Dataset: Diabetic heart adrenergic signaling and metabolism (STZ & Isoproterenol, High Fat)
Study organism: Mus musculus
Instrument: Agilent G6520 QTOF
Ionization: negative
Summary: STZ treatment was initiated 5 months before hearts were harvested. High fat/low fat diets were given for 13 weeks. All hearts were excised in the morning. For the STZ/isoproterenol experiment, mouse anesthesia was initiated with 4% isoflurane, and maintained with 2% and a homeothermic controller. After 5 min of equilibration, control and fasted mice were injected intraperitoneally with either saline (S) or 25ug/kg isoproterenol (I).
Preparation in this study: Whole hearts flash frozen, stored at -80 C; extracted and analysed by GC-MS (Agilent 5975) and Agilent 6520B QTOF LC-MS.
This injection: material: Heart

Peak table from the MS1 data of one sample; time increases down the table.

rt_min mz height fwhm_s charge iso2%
6.95 330.979 6.1e2 24 - -
6.95 199.807 5.7e2 12 - -
6.97 325.027 9.9e2 14 - -
6.97 265.148 8.7e2 65 - -
6.97 120.038 7.7e2 49 - -
6.97 637.208 6.9e2 27 - -
6.97 430.976 6.8e2 29 - -
6.97 444.135 6.3e2 32 - -
7.00 288.911 6.0e2 7 - -
7.04 233.043 9.8e2 11 - -
7.04 171.139 7.0e2 31 - -
7.04 280.985 6.8e2 55 - -
7.05 422.235 8.7e2 18 - -
7.05 286.913 8.3e2 43 - -
7.05 249.042 7.9e2 14 - -
7.05 227.203 7.1e2 51 - -
7.09 345.088 5.9e2 12 - -
7.10 176.897 1.1e3 66 - -
7.10 938.994 8.6e2 84 - -
7.10 389.308 7.4e2 97 - -
7.10 259.919 5.9e2 16 - -
7.10 724.501 5.7e2 107 - -
7.12 274.058 6.6e2 21 - -
7.15 248.973 1.1e3 18 - -
7.15 281.251 6.2e2 7 - -
7.17 272.880 6.9e2 9 - -
7.20 198.955 9.6e2 33 - -
7.20 102.976 9.5e2 19 - -
7.22 136.935 1.0e3 20 - -
7.25 828.988 6.6e2 30 - -
7.27 265.031 6.5e2 7 - -
7.30 345.093 6.9e2 12 - -
7.30 256.237 6.6e2 22 - -
7.30 263.007 5.8e2 32 - -
7.32 275.107 1.0e3 53 - -
7.32 146.029 1.0e3 71 - -
7.32 248.976 9.7e2 4 - -
7.32 249.037 8.2e2 17 - -
7.32 199.805 5.9e2 32 - -
7.34 176.900 1.1e3 10 - -
7.34 177.044 7.9e2 6 - -
7.35 422.229 1.1e3 56 - -
7.35 202.056 6.4e2 30 - -
7.35 234.999 5.7e2 11 - -
7.37 120.039 9.8e2 93 - -
7.37 272.885 9.4e2 29 - -
7.40 233.002 1.4e3 120 - -
7.40 248.974 1.3e3 42 - -
7.40 318.879 6.0e2 47 - -
7.40 234.926 5.9e2 9 - -
7.42 845.612 8.6e2 70 1 -
7.42 889.963 6.3e2 149 - -
7.44 173.958 6.2e2 40 - -
7.45 392.291 1.1e3 90 - -
7.45 193.055 9.7e2 13 - -
7.45 330.923 6.8e2 27 - -
7.45 230.988 6.5e2 18 - -
7.47 794.949 6.4e2 75 - -
7.49 111.001 7.1e2 14 - -
7.49 332.268 6.2e2 9 - -
7.49 281.248 6.2e2 41 - -
7.52 130.994 7.9e2 94 - -
7.52 195.813 7.4e2 14 - -
7.54 225.115 1.2e3 9 - -
7.55 312.909 8.6e2 96 - -
7.57 177.041 1.1e3 17 - -
7.57 286.913 7.8e2 63 - -
7.57 603.959 7.2e2 28 - -
7.57 215.092 6.8e2 13 - -
7.57 265.030 6.5e2 26 - -
7.58 275.108 1.1e3 41 - -
7.58 674.483 6.6e2 86 - -
7.60 465.133 9.1e2 31 - -
7.60 367.242 9.0e2 72 - -
7.62 233.001 1.2e3 18 - -
7.62 325.028 1.1e3 32 - -
7.62 185.013 7.9e2 6 - -
7.63 889.962 5.9e2 53 - -
7.65 241.214 6.3e2 17 - -
7.67 257.926 8.6e2 28 - -
7.67 274.053 7.2e2 41 - -
7.68 270.171 7.9e2 12 - -
7.68 380.976 7.3e2 35 - -
7.68 196.908 6.6e2 20 - -
7.68 345.095 6.0e2 5 - -
7.68 209.070 5.8e2 44 - -
7.70 197.808 1.2e3 26 - -
7.70 227.200 6.3e2 10 - -
7.72 367.240 7.3e2 13 - -
7.72 234.998 6.0e2 16 - -
7.73 1017.971 8.1e2 15 - -
7.73 174.059 6.3e2 38 - -
7.75 272.883 9.1e2 10 - -
7.75 256.233 8.6e2 9 - -
7.75 871.627 7.6e2 43 - -
7.77 195.811 1.1e3 129 - -
7.78 249.035 7.7e2 9 - -
7.80 265.145 9.9e2 12 - -
7.82 233.044 1.2e3 40 - -
7.82 828.990 7.0e2 107 - -
7.82 280.981 6.7e2 12 - -
7.82 199.100 6.3e2 9 - -
7.82 116.074 6.0e2 32 - -
7.82 407.158 5.9e2 14 - -
7.85 330.919 7.4e2 37 - -
7.87 259.922 7.2e2 22 - -
7.88 332.270 8.8e2 28 - -
7.90 991.952 1.1e3 341 - -
7.90 381.090 7.8e2 9 - -
7.90 571.496 6.2e2 15 - -
7.90 171.138 6.1e2 10 - -
7.90 480.972 5.8e2 36 - -
7.92 146.027 9.7e2 15 - -
7.92 613.899 6.5e2 47 - -
7.93 845.604 9.5e2 3 - -
7.93 265.146 6.5e2 4 - -
7.93 209.073 6.2e2 9 - -
7.97 699.496 8.6e2 105 - -
7.97 196.904 7.5e2 44 - -
7.97 330.978 7.0e2 41 - -
7.97 176.984 6.9e2 24 - -
7.97 193.059 6.7e2 8 - -
7.98 280.985 7.0e2 11 - -
8.00 176.897 1.2e3 8 - -
8.00 245.102 6.5e2 14 - -
8.00 367.243 6.4e2 51 - -
8.02 230.988 6.6e2 27 - -
8.05 300.136 1.1e3 12 - -
8.05 280.151 9.0e2 12 - -
8.05 281.247 5.9e2 8 - -
8.07 289.060 1.4e3 44 - -
8.07 225.151 1.1e3 10 - -
8.07 264.159 9.8e2 11 - -
8.07 291.098 6.2e2 17 - -
8.08 198.954 9.5e2 62 - -
8.08 316.882 8.5e2 43 - -
8.08 157.122 8.5e2 37 - -
8.08 249.038 8.0e2 18 - -
8.08 279.155 7.3e2 5 - -
8.08 380.976 6.4e2 36 - -
8.08 284.269 5.7e2 17 - -
8.12 406.159 1.0e3 122 - -
8.12 235.001 7.4e2 17 - -
8.12 193.054 7.0e2 32 - -
8.15 256.238 5.9e2 11 - -
8.17 233.046 1.2e3 13 - -
8.17 265.150 7.6e2 5 - -
8.18 176.898 1.1e3 17 - -
8.18 202.054 7.2e2 27 - -
8.18 330.974 6.6e2 8 - -
8.18 430.976 6.4e2 39 - -
8.20 691.976 6.9e2 58 - -
8.23 345.090 8.6e2 29 - -
8.25 938.000 8.9e2 4 - -
8.25 674.481 7.3e2 18 - -
8.25 422.232 7.0e2 17 - -
8.26 613.901 6.9e2 25 - -
8.28 272.883 8.2e2 37 - -
8.33 271.101 1.4e3 25 - -
8.33 242.180 7.9e2 8 - -
8.33 249.039 6.8e2 17 - -
8.33 637.208 6.7e2 45 - -
8.33 241.216 5.9e2 72 - -
8.38 285.098 1.1e3 10 - -
8.38 275.106 9.7e2 54 - -
8.38 286.908 7.7e2 23 - -
8.38 171.139 6.2e2 12 - -
8.40 136.934 1.1e3 102 - -
8.40 196.905 6.2e2 29 - -
8.40 345.095 5.9e2 12 - -
8.41 265.027 6.9e2 37 - -
8.43 180.927 6.3e2 15 - -
8.45 615.448 8.4e2 21 1 -
8.46 198.957 7.8e2 10 - -
8.48 617.444 1.0e3 12 1 -
8.50 603.966 6.1e2 23 - -
8.51 248.973 1.2e3 101 - -
8.51 180.990 7.2e2 8 - -
8.51 345.088 7.0e2 12 - -
8.55 280.985 7.1e2 58 - -
8.55 274.055 6.7e2 12 - -
8.56 160.842 6.8e2 60 - -
8.58 198.895 9.7e2 24 - -
8.60 325.033 9.0e2 13 - -
8.60 235.002 7.6e2 26 - -
8.63 146.028 9.2e2 60 - -
8.63 249.037 8.1e2 41 - -
8.63 993.958 5.9e2 24 - -
8.63 138.941 5.8e2 42 - -
8.65 177.041 1.1e3 77 - -
8.66 289.062 1.1e3 12 - -
8.66 230.917 6.5e2 45 - -
8.68 198.892 1.2e3 16 - -
8.70 227.202 6.9e2 35 - -
8.70 280.988 6.4e2 12 - -
8.70 256.154 6.3e2 14 - -
8.71 572.500 1.1e3 31 - -
8.75 198.958 1.0e3 46 - -
8.76 636.212 8.5e2 64 - -
8.76 157.124 7.7e2 68 - -
8.76 171.139 6.7e2 22 - -
8.78 723.498 8.3e2 47 - -
8.78 380.977 6.2e2 17 - -
8.80 572.504 1.1e3 8 - -
8.80 111.001 6.1e2 79 - -
8.81 258.851 9.7e2 12 - -
8.83 572.499 1.2e3 31 - -
8.83 102.976 7.5e2 40 - -
8.83 367.247 6.0e2 23 - -
8.84 573.497 1.2e3 50 - -
8.86 256.235 7.3e2 19 - -
8.86 234.998 6.6e2 23 - -
8.86 230.985 6.0e2 22 - -
8.88 274.052 8.1e2 47 - -
8.88 208.937 6.3e2 4 - -
8.88 304.860 6.1e2 24 - -
8.88 599.238 5.7e2 24 - -
8.89 156.953 6.6e2 39 - -
8.91 138.941 6.7e2 19 - -
8.91 202.055 6.5e2 18 - -
8.93 444.134 7.9e2 35 - -
8.93 180.993 6.1e2 22 - -
8.96 174.058 5.9e2 43 - -
8.99 256.239 7.8e2 12 - -
9.01 289.062 1.1e3 29 - -
9.04 444.137 6.7e2 7 - -
9.06 240.883 7.8e2 31 - -
9.06 265.027 6.6e2 40 - -
9.08 116.072 6.5e2 31 - -
9.08 345.085 6.0e2 12 - -
9.09 134.972 8.9e2 27 - -
9.09 227.201 6.2e2 13 - -
9.11 176.982 1.3e3 9 - -
9.11 193.054 7.4e2 13 - -
9.11 230.918 6.6e2 26 - -
9.13 98.952 8.5e2 11 - -
9.13 599.232 6.9e2 28 1 -
9.14 380.978 6.3e2 16 - -
9.18 284.268 6.5e2 56 - -
9.18 193.056 6.4e2 24 - -
9.21 304.856 1.2e3 9 - -
9.21 248.972 1.1e3 21 - -
9.21 150.887 6.5e2 48 - -
9.23 298.844 6.3e2 16 - -
9.23 344.855 5.8e2 18 - -
9.24 325.030 1.0e3 52 - -
9.26 230.983 6.2e2 5 - -
9.28 364.812 6.2e2 22 - -
9.28 330.977 5.8e2 11 - -
9.29 294.904 1.1e3 40 - -
9.29 352.862 7.6e2 30 - -
9.29 723.492 6.6e2 8 - -
9.31 306.854 8.9e2 31 - -
9.31 182.925 8.3e2 45 - -
9.31 152.939 8.1e2 126 - -
9.31 465.123 5.7e2 13 - -
9.33 280.981 6.1e2 4 - -
9.34 693.972 6.0e2 97 - -
9.36 285.097 8.6e2 7 - -
9.38 228.932 1.4e3 23 - -
9.38 352.866 8.7e2 13 - -
9.38 345.088 7.5e2 10 - -
9.38 603.960 6.5e2 132 - -
9.41 156.953 7.8e2 17 - -
9.41 173.956 6.5e2 12 - -
9.43 256.236 6.9e2 32 - -
9.43 573.496 6.9e2 23 - -
9.44 444.135 7.0e2 15 - -
9.44 265.029 6.1e2 7 - -
9.44 430.977 5.9e2 6 - -
9.48 182.923 1.1e3 30 - -
9.48 180.997 8.6e2 18 - -
9.48 362.817 8.0e2 67 - -
9.48 346.844 6.5e2 18 - -
9.48 828.991 6.4e2 91 - -
9.49 227.203 6.5e2 15 - -
9.49 870.625 5.9e2 56 - -
9.51 233.004 1.4e3 37 - -
9.51 240.881 1.2e3 29 - -
9.51 334.895 6.7e2 28 - -
9.52 344.850 9.2e2 44 - -
9.52 380.975 6.3e2 9 - -
9.54 195.812 1.2e3 39 - -
9.54 285.101 9.5e2 59 - -
9.56 367.241 5.7e2 15 - -
9.57 146.029 7.8e2 78 - -
9.59 271.101 8.9e2 27 - -
9.59 325.024 7.3e2 12 - -
9.59 465.137 5.8e2 10 - -
9.61 164.978 8.9e2 31 - -
9.61 699.493 5.7e2 58 - -
9.62 204.914 7.6e2 26 - -
9.62 410.822 6.3e2 45 - -
9.64 248.895 1.1e3 48 - -
9.64 162.961 9.2e2 49 - -
9.64 94.981 6.2e2 56 - -
9.66 306.856 1.1e3 24 - -
9.66 296.847 6.1e2 22 - -
9.67 636.212 7.2e2 53 - -
9.69 134.973 9.0e2 8 - -
9.69 249.040 7.9e2 7 - -
9.69 260.847 6.3e2 27 - -
9.71 198.961 1.0e3 18 - -
9.72 352.862 9.2e2 25 - -
9.76 240.882 1.3e3 46 - -
9.76 138.942 8.8e2 34 - -
9.76 177.042 7.5e2 12 - -
9.76 118.970 6.3e2 27 - -
9.79 306.853 1.2e3 15 - -
9.79 289.061 9.2e2 8 - -
9.79 345.088 7.6e2 22 - -
9.79 180.996 5.9e2 9 - -
9.81 260.845 6.9e2 21 - -
9.82 156.953 7.8e2 10 - -
9.84 230.985 5.7e2 14 - -
9.86 233.045 1.1e3 12 - -
9.87 248.893 8.4e2 11 - -
9.87 364.815 6.0e2 10 - -
9.91 571.491 6.6e2 9 - -
9.91 241.217 5.9e2 10 - -
9.92 240.885 7.7e2 10 - -
9.92 344.849 6.1e2 9 - -
9.94 235.003 5.7e2 22 - -
9.96 248.973 1.2e3 42 - -
9.96 198.958 1.0e3 51 - -
9.97 132.919 9.0e2 9 - -
9.97 210.933 8.2e2 15 - -
9.97 367.244 7.8e2 43 - -
9.97 316.808 6.3e2 69 - -
9.97 248.838 6.1e2 18 - -
9.97 171.140 5.7e2 12 - -
9.99 150.887 1.3e3 18 - -
9.99 176.900 7.3e2 9 - -
10.01 711.944 8.9e2 18 - -
10.01 288.906 6.8e2 7 - -
10.01 154.880 6.1e2 14 - -
10.02 268.802 1.1e3 11 - -
10.02 270.799 9.4e2 9 - -
10.02 233.924 7.9e2 13 - -
10.02 314.810 6.1e2 10 - -
10.04 174.956 8.2e2 4 - -
10.04 134.971 7.8e2 38 - -
10.04 234.922 7.6e2 8 - -
10.04 571.499 7.1e2 12 - -
10.06 286.909 1.2e3 8 - -
10.06 249.036 1.1e3 22 - -
10.06 132.868 6.9e2 21 - -
10.06 844.603 6.7e2 42 - -
10.07 345.091 7.7e2 12 - -
10.07 177.041 7.5e2 21 - -
10.07 250.834 6.5e2 13 - -
10.09 266.803 6.1e2 7 - -
10.11 240.883 1.1e3 39 - -
10.11 275.104 6.5e2 8 - -
10.11 362.821 5.9e2 4 - -
10.14 352.863 7.3e2 29 - -
10.17 204.915 7.6e2 15 - -
10.19 228.932 1.3e3 40 - -
10.19 362.814 6.9e2 5 - -
10.19 182.922 6.4e2 10 - -
10.19 465.132 6.0e2 17 - -
10.20 233.046 1.2e3 13 - -
10.20 271.102 8.6e2 14 - -
10.20 294.901 6.8e2 9 - -
10.20 691.976 6.5e2 40 - -
10.22 1017.962 8.7e2 118 - -
10.22 164.980 8.5e2 12 - -
10.22 204.913 6.5e2 36 - -
10.24 199.807 6.8e2 7 - -
10.25 288.894 7.7e2 12 - -
10.25 306.855 7.0e2 4 - -
10.25 180.998 6.8e2 21 - -
10.27 136.934 1.1e3 80 - -
10.27 286.899 1.1e3 26 - -
10.27 406.157 6.6e2 12 - -
10.29 345.088 9.1e2 24 - -
10.29 938.995 7.8e2 147 - -
10.29 344.851 5.9e2 16 - -
10.30 164.979 8.2e2 43 - -
10.30 636.211 7.8e2 55 - -
10.34 327.025 6.1e2 13 - -
10.35 285.098 7.0e2 17 - -
10.37 673.482 7.0e2 28 - -
10.37 102.977 6.5e2 7 - -
10.39 181.002 8.6e2 15 - -
10.39 281.248 6.5e2 24 - -
10.42 174.058 7.6e2 24 - -
10.42 146.026 5.9e2 12 - -
10.44 1159.995 9.0e2 5 - -
10.44 134.971 6.0e2 15 - -
10.45 249.037 1.0e3 29 - -
10.45 306.856 7.8e2 26 - -
10.49 345.094 9.2e2 22 - -
10.49 248.895 8.3e2 14 - -
10.50 331.269 9.4e2 23 - -
10.55 162.961 8.5e2 45 - -
10.57 238.886 1.3e3 18 - -
10.57 211.080 9.3e2 40 - -
10.59 138.942 8.2e2 84 - -
10.59 444.137 6.0e2 51 - -
